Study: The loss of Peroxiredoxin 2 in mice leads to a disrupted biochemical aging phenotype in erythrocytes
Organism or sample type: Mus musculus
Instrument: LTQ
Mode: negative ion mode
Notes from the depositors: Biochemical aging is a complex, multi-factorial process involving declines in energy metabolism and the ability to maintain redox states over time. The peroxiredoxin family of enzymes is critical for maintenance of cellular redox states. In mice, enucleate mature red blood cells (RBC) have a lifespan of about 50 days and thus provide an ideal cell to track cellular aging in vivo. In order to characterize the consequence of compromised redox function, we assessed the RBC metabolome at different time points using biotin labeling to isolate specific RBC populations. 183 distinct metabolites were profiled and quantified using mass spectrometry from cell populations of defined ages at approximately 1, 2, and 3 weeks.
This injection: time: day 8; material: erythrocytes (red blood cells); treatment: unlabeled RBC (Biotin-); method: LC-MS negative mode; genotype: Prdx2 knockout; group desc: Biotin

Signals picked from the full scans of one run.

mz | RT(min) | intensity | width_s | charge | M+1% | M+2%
425.4 | 6.27 | 9.6e3 | 3 | 1 | 26 | -
473.3 | 6.27 | 5.1e3 | 5 | - | - | -
375.4 | 6.27 | 4.8e3 | 4 | - | - | -
835.3 | 6.27 | 4.3e3 | 3 | - | - | -
238.3 | 6.27 | 3.3e3 | 4 | - | - | -
765.5 | 6.27 | 3.0e3 | 9 | - | - | -
292.3 | 6.27 | 2.7e3 | 3 | - | - | -
869.2 | 6.27 | 2.3e3 | 7 | - | - | -
262.3 | 6.27 | 2.3e3 | 10 | - | - | -
746.6 | 6.27 | 2.0e3 | 5 | - | - | -
357.1 | 6.27 | 1.2e4 | 6 | 1 | 28 | -
399.3 | 6.27 | 8.0e3 | 6 | - | - | -
630.9 | 6.27 | 7.4e3 | 4 | - | - | -
398.4 | 6.27 | 6.4e3 | 4 | - | - | -
310.3 | 6.27 | 4.5e3 | 6 | - | - | -
412.9 | 6.27 | 4.0e3 | 5 | - | - | -
804.3 | 6.27 | 3.8e3 | 2 | - | - | -
397.3 | 6.27 | 3.6e3 | 2 | - | - | -
268.3 | 6.27 | 3.4e3 | 9 | - | - | -
543.3 | 6.27 | 3.1e3 | 3 | - | - | -
426.2 | 6.27 | 2.8e3 | 2 | - | - | -
385.0 | 6.27 | 2.5e3 | 4 | - | - | -
330.6 | 6.28 | 1.2e4 | 5 | - | - | -
901.7 | 6.28 | 5.9e3 | 4 | - | - | -
329.5 | 6.28 | 5.9e3 | 7 | - | - | -
902.8 | 6.28 | 5.9e3 | 3 | - | - | -
338.5 | 6.28 | 5.8e3 | 6 | - | - | -
805.2 | 6.28 | 4.8e3 | 2 | - | - | -
810.5 | 6.28 | 3.8e3 | 1 | - | - | -
400.3 | 6.29 | 7.9e3 | 4 | - | - | -
296.4 | 6.29 | 4.5e3 | 5 | - | - | -
395.3 | 6.29 | 3.1e3 | 1 | - | - | -
749.9 | 6.29 | 2.7e3 | 3 | - | - | -
361.7 | 6.29 | 1.9e3 | 3 | - | - | -
416.3 | 6.29 | 1.5e3 | 3 | - | - | -
842.9 | 6.30 | 2.1e3 | 3 | - | - | -
322.4 | 6.30 | 2.1e3 | 5 | - | - | -
630.6 | 6.30 | 1.8e3 | 2 | - | - | -
250.5 | 6.30 | 8.3e3 | 3 | - | - | -
383.4 | 6.30 | 2.4e3 | 3 | - | - | -
